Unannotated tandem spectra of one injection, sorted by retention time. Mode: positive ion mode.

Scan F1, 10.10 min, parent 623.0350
329.960 [0.041]
331.952 [0.098]
351.960 [0.063]
393.967 [0.229]
395.966 [0.045]
413.978 [0.161]
415.975 [0.144]
455.986 [0.172]
457.985 [0.050]
475.994 [0.216]
477.991 [0.363]
478.986 [0.063]
540.006 [1.000]
541.008 [0.115]
558.019 [0.291]
623.033 [0.943]

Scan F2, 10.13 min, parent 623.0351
269.932 [0.041]
290.925 [0.043]
331.956 [0.095]
351.961 [0.063]
353.952 [0.063]
393.970 [0.151]
413.978 [0.100]
415.971 [0.121]
455.986 [0.142]
457.985 [0.046]
475.993 [0.164]
477.989 [0.326]
478.988 [0.041]
540.005 [0.832]
541.008 [0.110]
558.016 [0.238]
623.031 [1.000]

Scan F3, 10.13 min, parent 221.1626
103.059 [0.287]
104.002 [0.264]
110.060 [0.376]
111.041 [0.295]
119.086 [0.267]
135.972 [0.372]
149.078 [0.291]
169.040 [0.314]
179.143 [0.446]
191.004 [0.267]
192.011 [0.326]
192.132 [0.372]
196.976 [0.337]
207.030 [1.000]
209.008 [0.872]
218.206 [0.376]

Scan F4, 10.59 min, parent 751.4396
437.193 [1.000]
438.194 [0.269]
439.196 [0.057]
749.259 [0.128]

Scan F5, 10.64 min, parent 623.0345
287.947 [0.065]
289.942 [0.068]
291.940 [0.072]
331.954 [0.099]
333.951 [0.061]
351.962 [0.063]
393.972 [0.211]
413.975 [0.152]
415.972 [0.125]
455.989 [0.173]
457.981 [0.052]
475.993 [0.164]
477.990 [0.278]
478.987 [0.055]
540.006 [0.820]
541.016 [0.088]
558.018 [0.321]
623.033 [1.000]

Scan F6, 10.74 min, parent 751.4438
121.145 [0.044]
129.045 [0.056]
149.025 [0.054]
157.075 [0.044]
179.069 [0.046]
303.956 [0.046]
319.220 [0.052]
320.232 [0.046]
334.203 [0.044]
335.219 [0.131]
337.234 [0.094]
427.233 [0.052]
437.146 [0.061]
437.195 [1.000]
438.195 [0.400]
451.209 [0.048]
748.908 [0.061]
749.269 [0.091]

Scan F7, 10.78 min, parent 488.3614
137.046 [1.000]
138.048 [0.085]
149.138 [0.040]
443.345 [0.048]
444.354 [0.072]
471.332 [0.340]
472.340 [0.117]

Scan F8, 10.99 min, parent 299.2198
95.084 [0.056]
105.034 [0.056]
109.102 [0.113]
118.067 [0.053]
124.938 [0.079]
135.118 [0.064]
137.108 [0.061]
137.131 [0.076]
141.133 [0.058]
149.129 [0.074]
159.075 [0.059]
159.117 [0.063]
174.093 [0.062]
218.146 [0.064]
220.882 [0.062]
262.218 [0.064]
282.220 [0.069]
299.218 [1.000]

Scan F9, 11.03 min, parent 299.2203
96.059 [0.075]
107.086 [0.068]
109.103 [0.089]
111.119 [0.081]
113.057 [0.062]
123.117 [0.133]
131.074 [0.059]
133.093 [0.054]
160.134 [0.062]
185.077 [0.070]
189.176 [0.065]
202.875 [0.055]
211.158 [0.081]
215.145 [0.061]
252.132 [0.060]
265.034 [0.063]
283.033 [0.101]
299.220 [1.000]

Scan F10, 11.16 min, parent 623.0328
287.943 [0.055]
289.944 [0.056]
290.926 [0.060]
291.936 [0.077]
331.954 [0.083]
351.961 [0.073]
353.955 [0.055]
393.971 [0.187]
413.978 [0.143]
415.972 [0.114]
455.987 [0.186]
457.985 [0.066]
475.995 [0.185]
477.989 [0.310]
540.005 [0.838]
541.009 [0.106]
558.017 [0.248]
623.034 [1.000]

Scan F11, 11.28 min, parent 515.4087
164.093 [1.000]
165.093 [0.072]
256.264 [0.058]
283.263 [0.048]
352.319 [0.050]
513.350 [0.051]
513.507 [0.083]
515.408 [0.167]

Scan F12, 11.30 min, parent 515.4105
123.043 [0.057]
151.143 [0.041]
164.094 [1.000]
164.127 [0.046]
165.096 [0.061]
515.404 [0.389]

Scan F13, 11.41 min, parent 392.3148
109.106 [0.044]
127.085 [0.035]
144.042 [0.026]
165.083 [0.028]
178.090 [0.025]
230.119 [0.040]
236.161 [0.146]
238.165 [0.032]
250.174 [0.065]
264.194 [0.057]
302.064 [0.025]
317.164 [0.029]
318.171 [0.025]
321.271 [0.036]
350.146 [0.032]
373.164 [0.029]
390.287 [0.055]
392.314 [1.000]

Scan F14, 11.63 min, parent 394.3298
122.935 [0.042]
123.086 [0.038]
123.110 [0.041]
126.089 [0.039]
147.046 [0.044]
149.011 [0.047]
149.042 [0.047]
212.100 [0.039]
221.073 [0.038]
276.163 [0.038]
295.197 [0.041]
336.238 [0.077]
349.211 [0.061]
349.300 [0.038]
350.203 [0.060]
375.295 [0.119]
392.311 [0.105]
394.331 [1.000]

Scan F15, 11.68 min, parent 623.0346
289.942 [0.060]
321.243 [0.040]
331.956 [0.108]
351.958 [0.050]
354.938 [0.041]
391.969 [0.035]
393.970 [0.134]
413.979 [0.097]
415.974 [0.079]
455.988 [0.139]
457.984 [0.056]
475.989 [0.118]
477.991 [0.304]
540.006 [0.757]
541.007 [0.098]
558.017 [0.267]
559.024 [0.041]
623.032 [1.000]

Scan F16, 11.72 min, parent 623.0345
269.938 [0.069]
287.943 [0.049]
309.957 [0.048]
331.953 [0.109]
351.964 [0.077]
373.967 [0.064]
393.967 [0.185]
413.983 [0.110]
415.970 [0.133]
455.986 [0.264]
457.987 [0.062]
475.998 [0.184]
477.988 [0.326]
540.004 [0.795]
541.006 [0.077]
558.018 [0.301]
559.027 [0.056]
623.030 [1.000]

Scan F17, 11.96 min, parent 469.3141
109.101 [0.024]
123.069 [0.019]
137.098 [0.026]
141.092 [0.019]
165.127 [0.019]
173.137 [0.018]
181.161 [0.018]
192.182 [0.019]
219.095 [0.016]
261.106 [0.018]
263.131 [0.018]
304.036 [0.017]
413.258 [0.058]
436.308 [0.027]
437.187 [0.016]
466.533 [0.105]
467.539 [0.129]
469.313 [1.000]

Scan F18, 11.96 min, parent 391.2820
122.105 [0.059]
123.117 [0.052]
133.109 [0.052]
149.022 [0.285]
149.053 [0.098]
167.076 [0.072]
187.162 [0.051]
225.044 [0.053]
251.161 [0.086]
289.147 [0.075]
320.234 [0.057]
321.274 [0.063]
345.144 [0.058]
348.231 [0.066]
361.259 [0.053]
389.193 [0.065]
389.320 [0.057]
391.279 [1.000]

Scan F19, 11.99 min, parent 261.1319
95.084 [0.059]
121.102 [0.084]
134.096 [0.059]
161.135 [0.066]
191.065 [0.052]
203.110 [0.047]
259.207 [0.061]
261.130 [1.000]

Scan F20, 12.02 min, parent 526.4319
133.085 [0.483]
134.094 [0.072]
153.052 [0.078]
153.095 [0.082]
159.112 [0.083]
177.111 [0.083]
205.092 [0.074]
219.095 [0.084]
259.049 [0.078]
270.318 [0.117]
284.182 [0.079]
327.207 [0.169]
329.215 [0.126]
374.309 [0.075]
406.328 [0.090]
478.859 [0.090]
523.599 [1.000]
524.601 [0.351]

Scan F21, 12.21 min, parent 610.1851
167.053 [0.236]
221.084 [0.129]
239.094 [0.626]
240.093 [0.108]
266.995 [0.159]
285.009 [0.406]
286.008 [0.131]
299.063 [0.426]
300.065 [0.134]
303.028 [0.100]
344.979 [0.102]
355.072 [1.000]
356.069 [0.291]
357.069 [0.118]
373.075 [0.081]
415.041 [0.144]
418.993 [0.243]
420.004 [0.100]

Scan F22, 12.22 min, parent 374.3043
124.094 [0.014]
125.099 [0.016]
135.110 [0.014]
163.130 [0.014]
167.071 [0.015]
175.090 [0.018]
221.076 [0.014]
229.016 [0.021]
230.997 [0.024]
245.081 [0.013]
247.011 [0.020]
273.179 [0.016]
277.201 [0.019]
303.238 [0.013]
317.210 [0.021]
318.108 [0.015]
349.352 [0.015]
374.302 [1.000]

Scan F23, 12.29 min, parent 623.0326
245.938 [0.049]
289.939 [0.118]
309.947 [0.052]
311.257 [0.051]
331.954 [0.098]
351.961 [0.089]
393.971 [0.134]
413.982 [0.091]
415.973 [0.070]
455.994 [0.136]
456.988 [0.068]
457.988 [0.051]
475.991 [0.127]
477.990 [0.249]
540.006 [0.739]
541.009 [0.107]
558.015 [0.226]
623.031 [1.000]

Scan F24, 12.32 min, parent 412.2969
376.319 [1.000]
377.320 [0.175]

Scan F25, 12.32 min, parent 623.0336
289.945 [0.140]
329.955 [0.099]
331.949 [0.076]
333.949 [0.104]
351.959 [0.150]
353.957 [0.081]
393.968 [0.190]
413.976 [0.120]
415.966 [0.091]
455.982 [0.168]
475.988 [0.236]
477.988 [0.222]
540.005 [0.852]
541.010 [0.102]
542.005 [0.075]
558.015 [0.399]
559.020 [0.101]
623.033 [1.000]

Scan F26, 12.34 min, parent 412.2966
376.319 [1.000]
377.322 [0.238]

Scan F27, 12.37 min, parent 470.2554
135.117 [0.042]
156.965 [0.055]
165.128 [0.049]
193.078 [0.051]
197.052 [0.048]
221.110 [0.046]
222.127 [0.067]
226.187 [0.043]
235.130 [0.042]
247.135 [0.042]
341.253 [0.050]
369.243 [0.044]
376.322 [1.000]
377.321 [0.282]
379.271 [0.060]
399.275 [0.059]
412.305 [0.121]
467.539 [0.061]

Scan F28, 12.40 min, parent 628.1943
167.054 [0.170]
207.034 [0.131]
223.065 [0.795]
225.041 [0.522]
281.049 [0.183]
285.011 [0.422]
286.010 [0.184]
299.062 [0.915]
300.063 [0.164]
301.058 [0.209]
303.018 [0.229]
355.069 [1.000]
356.071 [0.303]
357.065 [0.294]
359.033 [0.395]
360.029 [0.139]
371.106 [0.155]
373.084 [0.187]

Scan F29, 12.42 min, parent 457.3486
95.090 [0.051]
121.065 [0.045]
133.102 [0.038]
139.040 [0.040]
139.101 [0.045]
177.138 [0.042]
180.079 [0.053]
193.106 [0.040]
204.119 [0.037]
252.137 [0.034]
259.126 [0.035]
282.108 [0.036]
352.271 [0.036]
385.177 [0.034]
397.267 [0.175]
399.288 [0.042]
405.259 [0.035]
457.350 [1.000]

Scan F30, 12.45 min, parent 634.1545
223.067 [0.164]
224.064 [0.204]
225.044 [0.090]
225.064 [0.133]
285.007 [0.132]
287.004 [0.109]
299.062 [0.088]
300.062 [0.139]
301.061 [0.167]
302.059 [0.079]
303.056 [0.085]
355.069 [0.138]
356.071 [0.242]
357.066 [0.330]
358.067 [0.282]
359.065 [0.139]
361.025 [0.116]
634.151 [1.000]

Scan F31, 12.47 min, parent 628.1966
167.055 [0.095]
223.063 [0.672]
224.063 [0.103]
225.043 [0.354]
226.044 [0.104]
281.051 [0.106]
285.008 [0.385]
299.061 [0.632]
300.060 [0.147]
301.059 [0.097]
303.017 [0.134]
355.068 [1.000]
356.068 [0.327]
357.065 [0.177]
359.028 [0.260]
360.028 [0.108]
371.102 [0.146]
373.080 [0.111]

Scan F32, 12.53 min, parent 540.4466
133.085 [0.063]
277.142 [0.042]
281.302 [0.096]
282.279 [1.000]
283.280 [0.176]
285.285 [0.049]
299.307 [0.191]
300.312 [0.073]
461.274 [0.056]

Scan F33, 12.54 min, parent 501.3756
109.102 [0.025]
123.042 [0.025]
135.122 [0.030]
137.056 [0.025]
177.128 [0.022]
193.070 [0.023]
195.141 [0.020]
211.035 [0.038]
227.025 [0.021]
228.030 [0.019]
229.051 [0.019]
237.104 [0.020]
398.155 [0.020]
401.216 [0.031]
445.385 [0.030]
457.273 [0.052]
499.317 [0.025]
501.377 [1.000]

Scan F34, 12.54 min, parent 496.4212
95.046 [0.085]
111.044 [0.083]
133.086 [0.148]
133.106 [0.107]
185.884 [0.096]
193.083 [0.173]
195.102 [0.066]
227.026 [0.098]
251.122 [0.065]
277.144 [0.070]
305.166 [0.065]
309.135 [0.065]
329.307 [0.066]
376.329 [0.111]
399.276 [0.063]
433.219 [0.075]
440.177 [0.074]
494.563 [1.000]

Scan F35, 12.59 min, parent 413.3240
99.045 [0.049]
163.074 [0.055]
164.994 [0.040]
182.151 [0.040]
193.085 [0.042]
216.065 [0.052]
223.091 [0.040]
235.133 [0.043]
295.138 [0.040]
328.228 [0.055]
354.197 [0.041]
355.228 [0.118]
357.163 [0.042]
367.204 [0.055]
371.211 [0.040]
395.251 [0.040]
411.340 [0.053]
413.323 [1.000]

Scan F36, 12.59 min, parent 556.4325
136.061 [1.000]
137.065 [0.168]
148.060 [0.102]
204.125 [0.217]
224.061 [0.048]
237.113 [0.040]
335.298 [0.063]
352.317 [0.045]
355.071 [0.042]
433.261 [0.047]
470.356 [0.063]
487.375 [0.231]
488.362 [0.141]
489.358 [0.083]
499.376 [0.043]
556.437 [0.093]

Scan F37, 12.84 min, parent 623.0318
237.113 [0.080]
274.940 [0.064]
289.939 [0.106]
290.017 [0.076]
291.942 [0.079]
331.955 [0.180]
333.951 [0.073]
351.973 [0.069]
393.974 [0.165]
413.970 [0.201]
455.985 [0.164]
457.987 [0.070]
476.004 [0.111]
477.994 [0.216]
540.013 [0.728]
541.014 [0.112]
558.013 [0.177]
623.030 [1.000]

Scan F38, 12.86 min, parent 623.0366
246.919 [0.081]
247.997 [0.091]
329.956 [0.137]
331.957 [0.191]
351.958 [0.159]
353.960 [0.111]
393.972 [0.131]
414.965 [0.081]
415.970 [0.209]
455.987 [0.284]
457.979 [0.102]
476.998 [0.091]
477.986 [0.230]
539.998 [0.814]
541.004 [0.219]
558.013 [0.377]
567.199 [0.082]
623.031 [1.000]

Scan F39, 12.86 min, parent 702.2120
223.062 [0.328]
225.044 [0.217]
281.052 [0.139]
285.010 [0.326]
299.063 [0.677]
300.061 [0.273]
301.062 [0.120]
341.018 [0.109]
355.068 [1.000]
356.068 [0.421]
357.069 [0.174]
359.031 [0.520]
360.031 [0.144]
371.101 [0.212]
372.100 [0.112]
373.084 [0.135]
429.088 [0.330]
445.125 [0.150]

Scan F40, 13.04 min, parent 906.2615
167.054 [0.283]
221.085 [0.166]
225.044 [0.310]
239.096 [0.580]
240.096 [0.216]
299.062 [0.625]
300.061 [0.181]
313.115 [0.145]
355.069 [1.000]
356.070 [0.380]
357.072 [0.147]
359.030 [0.597]
360.029 [0.163]
373.083 [0.154]
415.039 [0.180]
429.089 [0.962]
430.091 [0.349]
431.085 [0.196]

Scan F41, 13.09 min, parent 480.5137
123.082 [0.062]
137.042 [0.060]
149.090 [0.064]
173.989 [0.066]
219.128 [0.073]
225.045 [0.104]
226.044 [0.079]
226.216 [0.158]
228.239 [0.083]
229.235 [0.065]
236.098 [0.067]
254.255 [0.105]
256.269 [0.196]
282.281 [0.073]
341.154 [0.087]
423.125 [0.086]
478.272 [0.070]
480.514 [1.000]

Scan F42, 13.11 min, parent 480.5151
97.066 [0.078]
102.094 [0.072]
123.079 [0.076]
163.071 [0.079]
193.078 [0.074]
221.080 [0.084]
225.165 [0.110]
226.215 [0.310]
228.236 [0.118]
237.111 [0.073]
243.295 [0.077]
251.194 [0.111]
282.277 [0.197]
288.078 [0.069]
294.174 [0.079]
351.212 [0.071]
436.145 [0.071]
480.515 [1.000]

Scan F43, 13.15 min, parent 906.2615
167.055 [0.214]
221.083 [0.118]
225.042 [0.292]
239.095 [0.617]
240.095 [0.103]
281.051 [0.100]
295.102 [0.105]
299.061 [0.506]
300.063 [0.137]
355.068 [1.000]
356.068 [0.277]
357.065 [0.136]
359.028 [0.438]
360.027 [0.144]
415.036 [0.117]
429.086 [0.650]
430.085 [0.261]
431.084 [0.141]

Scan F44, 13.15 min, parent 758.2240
167.055 [0.372]
225.043 [0.193]
239.095 [0.497]
281.052 [0.173]
299.062 [1.000]
300.062 [0.225]
301.061 [0.143]
355.071 [0.260]
356.071 [0.119]
359.028 [0.607]
360.026 [0.168]
361.027 [0.126]
415.036 [0.274]
416.038 [0.142]
417.035 [0.130]
429.088 [0.219]
430.090 [0.114]
503.106 [0.188]

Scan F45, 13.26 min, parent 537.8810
117.090 [0.351]
133.087 [1.000]
144.076 [0.435]
166.088 [0.542]
177.113 [0.842]
188.100 [0.406]
221.137 [0.484]
237.109 [0.493]
282.278 [0.580]
283.171 [0.296]
289.170 [0.273]
333.185 [0.275]
333.201 [0.309]
377.207 [0.404]
421.223 [0.340]
461.261 [0.362]
475.368 [0.287]
486.306 [0.273]

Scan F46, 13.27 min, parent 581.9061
133.086 [1.000]
166.091 [0.126]
177.112 [0.393]
210.118 [0.186]
221.136 [0.140]
243.135 [0.132]
282.277 [0.149]
283.175 [0.126]
313.308 [0.157]
316.997 [0.220]
327.198 [0.198]
353.199 [0.136]
377.213 [0.144]
421.239 [0.137]
455.327 [0.181]
457.324 [0.173]
537.530 [0.134]
579.657 [0.233]

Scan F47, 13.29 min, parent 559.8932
102.069 [0.163]
111.118 [0.172]
117.088 [0.160]
133.087 [1.000]
144.079 [0.237]
166.090 [0.186]
177.111 [0.979]
188.106 [0.388]
221.138 [0.323]
225.260 [0.162]
283.173 [0.287]
289.162 [0.183]
333.184 [0.203]
377.210 [0.221]
422.246 [0.190]
441.305 [0.174]
455.335 [0.157]
515.354 [0.172]

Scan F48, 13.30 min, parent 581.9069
97.099 [0.168]
133.087 [1.000]
144.076 [0.317]
177.112 [0.686]
188.101 [0.176]
221.137 [0.298]
283.176 [0.223]
333.190 [0.219]
336.332 [0.162]
375.195 [0.191]
377.215 [0.478]
378.223 [0.159]
413.281 [0.164]
419.231 [0.192]
421.247 [0.245]
461.268 [0.217]
569.316 [0.189]
578.658 [0.158]

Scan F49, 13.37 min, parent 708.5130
439.203 [0.180]
440.206 [0.068]
495.266 [0.924]
496.270 [0.176]
497.275 [0.049]
551.329 [1.000]
552.329 [0.319]
553.339 [0.062]
607.390 [0.750]
608.400 [0.288]
609.394 [0.048]
650.433 [0.044]
663.459 [0.469]
664.460 [0.254]
665.460 [0.049]
708.518 [0.046]

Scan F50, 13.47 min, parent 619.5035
151.144 [0.063]
177.111 [0.071]
266.166 [0.463]
267.176 [0.074]
309.951 [0.076]
373.971 [0.063]
376.313 [0.140]
393.966 [0.120]
455.983 [0.086]
475.997 [0.063]
503.290 [0.106]
519.252 [0.066]
540.011 [0.226]
558.026 [0.088]
616.580 [0.264]
617.485 [0.117]
617.580 [0.157]
619.501 [1.000]

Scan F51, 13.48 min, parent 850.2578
167.053 [0.130]
223.064 [0.271]
239.094 [0.112]
281.054 [0.150]
285.008 [0.149]
299.064 [0.322]
341.018 [0.139]
355.068 [1.000]
356.070 [0.570]
357.067 [0.172]
359.026 [0.670]
360.033 [0.138]
361.029 [0.134]
371.103 [0.378]
372.103 [0.145]
373.082 [0.136]
429.087 [0.311]
445.124 [0.137]

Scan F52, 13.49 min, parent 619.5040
185.947 [0.071]
235.132 [0.059]
266.169 [0.131]
288.050 [0.064]
317.207 [0.060]
376.320 [0.357]
393.983 [0.070]
455.992 [0.098]
476.009 [0.098]
478.000 [0.154]
478.998 [0.062]
540.004 [0.215]
558.013 [0.172]
616.584 [0.245]
617.426 [0.068]
617.487 [0.081]
617.590 [0.107]
619.500 [1.000]

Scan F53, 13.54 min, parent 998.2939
167.053 [0.124]
223.062 [0.342]
225.040 [0.159]
239.089 [0.130]
281.053 [0.143]
299.065 [0.504]
355.071 [1.000]
356.071 [0.157]
359.024 [0.151]
361.030 [0.169]
371.104 [0.562]
373.080 [0.113]
374.083 [0.150]
375.075 [0.132]
429.083 [0.241]
430.091 [0.268]
445.123 [0.250]
446.123 [0.207]

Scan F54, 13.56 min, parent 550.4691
123.116 [0.047]
171.009 [0.046]
171.137 [1.000]
172.141 [0.130]
177.110 [0.051]
296.275 [0.050]
298.309 [0.073]
319.160 [0.077]
331.077 [0.054]
360.327 [0.043]
367.162 [0.047]
490.453 [0.043]
519.184 [0.048]
547.676 [0.049]

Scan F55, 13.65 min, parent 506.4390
97.064 [0.049]
171.138 [1.000]
172.143 [0.143]
176.081 [0.048]
188.028 [0.042]
188.152 [0.041]
223.101 [0.056]
251.115 [0.046]
261.142 [0.041]
284.167 [0.049]
284.289 [0.044]
293.175 [0.052]
389.124 [0.053]
503.283 [0.150]
506.446 [0.043]

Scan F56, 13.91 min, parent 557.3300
163.078 [0.070]
175.032 [0.066]
181.081 [0.064]
219.079 [0.066]
225.040 [0.090]
237.118 [0.076]
271.166 [0.124]
272.171 [0.073]
273.181 [1.000]
274.178 [0.111]
274.243 [0.064]
291.192 [0.065]
311.142 [0.077]
320.186 [0.067]
351.220 [0.074]
499.377 [0.284]
500.382 [0.111]
555.432 [0.065]

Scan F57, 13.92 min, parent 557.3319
138.909 [0.043]
271.167 [0.060]
273.180 [1.000]
274.182 [0.150]
299.066 [0.052]
499.374 [0.183]
555.404 [0.041]

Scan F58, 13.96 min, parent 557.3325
123.045 [0.068]
158.966 [0.076]
176.062 [0.067]
177.093 [0.090]
205.043 [0.066]
215.125 [0.063]
216.921 [0.059]
226.047 [0.071]
273.180 [1.000]
274.181 [0.142]
300.065 [0.079]
302.075 [0.068]
308.163 [0.088]
331.131 [0.120]
355.067 [0.068]
374.213 [0.060]
391.223 [0.068]
499.376 [0.373]

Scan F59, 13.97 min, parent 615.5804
123.040 [0.021]
161.001 [0.021]
182.101 [0.024]
186.992 [0.023]
203.023 [0.020]
210.056 [0.025]
216.922 [0.064]
219.098 [0.021]
221.121 [0.023]
226.955 [0.033]
240.022 [0.020]
273.183 [0.168]
274.188 [0.031]
293.130 [0.025]
368.995 [0.022]
499.373 [0.027]
613.554 [0.041]
615.579 [1.000]

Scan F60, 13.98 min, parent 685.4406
123.041 [0.080]
175.028 [0.054]
246.935 [0.056]
247.065 [0.051]
250.177 [0.059]
251.034 [0.072]
252.038 [0.067]
253.032 [0.051]
273.179 [0.073]
304.114 [0.057]
359.020 [0.098]
401.266 [0.067]
496.271 [0.051]
499.378 [0.056]
500.362 [0.066]
608.392 [0.055]
683.593 [0.063]
685.441 [1.000]

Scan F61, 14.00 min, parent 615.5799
110.071 [0.020]
123.047 [0.025]
147.003 [0.032]
216.922 [0.032]
229.096 [0.023]
238.114 [0.024]
273.175 [0.081]
283.101 [0.021]
321.035 [0.023]
330.069 [0.020]
346.823 [0.019]
429.322 [0.019]
499.377 [0.034]
612.924 [0.028]
613.451 [0.021]
613.520 [0.025]
613.560 [0.037]
615.580 [1.000]

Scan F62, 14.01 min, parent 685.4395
124.090 [0.082]
176.070 [0.106]
196.856 [0.068]
225.038 [0.073]
226.956 [0.093]
233.021 [0.066]
251.084 [0.073]
252.032 [0.078]
271.118 [0.088]
273.175 [0.147]
341.151 [0.097]
359.023 [0.103]
389.079 [0.066]
429.082 [0.066]
629.311 [0.077]
629.546 [0.072]
682.276 [0.097]
685.436 [1.000]

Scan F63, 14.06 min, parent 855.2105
216.922 [0.056]
218.919 [0.043]
223.065 [0.058]
225.046 [0.047]
226.953 [0.067]
251.032 [0.046]
299.062 [0.130]
301.061 [0.056]
303.023 [0.049]
355.068 [0.159]
356.067 [0.112]
357.072 [0.126]
360.041 [0.049]
361.030 [0.056]
373.103 [0.054]
429.090 [0.040]
852.549 [0.045]
855.205 [1.000]

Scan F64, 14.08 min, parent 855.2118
158.969 [0.110]
167.060 [0.108]
216.922 [0.113]
223.065 [0.082]
225.048 [0.059]
226.953 [0.082]
251.033 [0.094]
285.016 [0.097]
299.061 [0.060]
300.069 [0.057]
355.068 [0.115]
357.077 [0.049]
359.027 [0.092]
362.020 [0.066]
371.098 [0.064]
429.091 [0.080]
430.094 [0.073]
855.208 [1.000]

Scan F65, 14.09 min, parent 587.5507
120.992 [0.023]
124.912 [0.022]
131.007 [0.033]
158.969 [0.025]
202.994 [0.018]
206.888 [0.025]
209.079 [0.021]
216.922 [0.031]
224.103 [0.020]
251.044 [0.023]
258.926 [0.020]
261.040 [0.023]
275.091 [0.018]
315.159 [0.022]
386.280 [0.021]
430.925 [0.018]
529.076 [0.023]
587.551 [1.000]

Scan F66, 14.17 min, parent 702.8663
158.964 [0.180]
226.951 [1.000]
362.928 [0.155]
430.909 [0.078]

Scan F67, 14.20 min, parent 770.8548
158.964 [0.147]
226.951 [1.000]
227.955 [0.060]
294.940 [0.058]
362.926 [0.230]
430.913 [0.179]

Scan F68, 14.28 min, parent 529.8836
133.086 [1.000]
144.077 [0.719]
146.092 [0.281]
151.010 [0.255]
166.093 [0.451]
174.095 [0.261]
177.113 [0.754]
199.123 [0.279]
283.172 [0.255]
289.165 [0.225]
318.123 [0.227]
333.196 [0.294]
335.193 [0.233]
354.040 [0.369]
377.214 [0.268]
465.256 [0.261]
472.332 [0.296]
525.290 [0.789]

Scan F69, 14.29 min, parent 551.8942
96.924 [0.496]
133.088 [1.000]
177.110 [0.663]
205.048 [0.288]
232.130 [0.534]
282.281 [0.288]
296.298 [0.305]
333.183 [0.288]
341.334 [0.342]
377.217 [0.518]
417.253 [0.380]
421.230 [0.315]
431.275 [0.461]
441.309 [0.302]
463.254 [0.342]
505.255 [0.307]
525.297 [0.566]
532.331 [0.296]

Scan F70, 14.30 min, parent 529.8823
133.088 [1.000]
177.112 [0.497]
188.103 [0.449]
202.081 [0.337]
205.054 [0.310]
221.138 [0.459]
223.152 [0.371]
243.163 [0.357]
259.049 [0.361]
291.029 [0.595]
303.138 [0.483]
333.191 [0.415]
345.157 [0.313]
377.215 [0.446]
425.363 [0.306]
429.282 [0.371]
525.290 [0.765]
527.456 [0.412]

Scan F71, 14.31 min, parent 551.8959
103.126 [0.308]
133.084 [1.000]
144.078 [0.746]
177.109 [0.400]
178.123 [0.191]
216.924 [0.193]
221.135 [0.342]
269.214 [0.191]
306.184 [0.215]
339.276 [0.191]
377.212 [0.286]
415.830 [0.205]
431.279 [0.398]
507.272 [0.219]
523.272 [0.254]
525.285 [0.670]
548.510 [0.193]
549.334 [0.260]

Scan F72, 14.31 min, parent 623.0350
289.945 [0.093]
309.949 [0.040]
329.962 [0.038]
331.952 [0.106]
351.961 [0.038]
393.972 [0.178]
413.974 [0.061]
415.976 [0.111]
455.990 [0.168]
457.987 [0.117]
475.991 [0.163]
477.992 [0.304]
478.984 [0.043]
495.994 [0.038]
540.006 [0.775]
541.006 [0.040]
558.015 [0.239]
623.033 [1.000]

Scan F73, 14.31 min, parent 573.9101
122.065 [0.387]
133.086 [0.486]
133.111 [0.349]
144.075 [0.669]
145.078 [0.549]
146.091 [0.444]
155.097 [0.514]
166.089 [1.000]
175.102 [0.437]
177.115 [0.373]
278.747 [0.518]
323.197 [0.352]
327.240 [0.359]
391.217 [0.444]
396.937 [0.334]
438.069 [0.334]
530.040 [0.352]
539.322 [0.380]

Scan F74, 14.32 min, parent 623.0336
290.928 [0.062]
331.952 [0.148]
351.964 [0.065]
353.955 [0.060]
393.971 [0.204]
411.978 [0.060]
413.979 [0.185]
415.974 [0.109]
455.987 [0.254]
457.983 [0.072]
475.995 [0.267]
477.989 [0.313]
478.990 [0.076]
540.006 [1.000]
541.012 [0.120]
558.018 [0.352]
602.012 [0.055]
623.035 [0.987]

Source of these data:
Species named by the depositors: Colostethus panamansis
Acquired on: maXis
Study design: Bacterial isolates cultured from the skin of Panamanian rocket frogs were extracted and profiled by LC-MS/MS to map metabolites onto a 3D frog model. Isolates come from dorsal and ventral body regions of four frogs. Controls include an R2A medium blank and pure compounds.
Sample: medium: R2A broth; extract: ethyl acetate; setting: ventral skin
Title: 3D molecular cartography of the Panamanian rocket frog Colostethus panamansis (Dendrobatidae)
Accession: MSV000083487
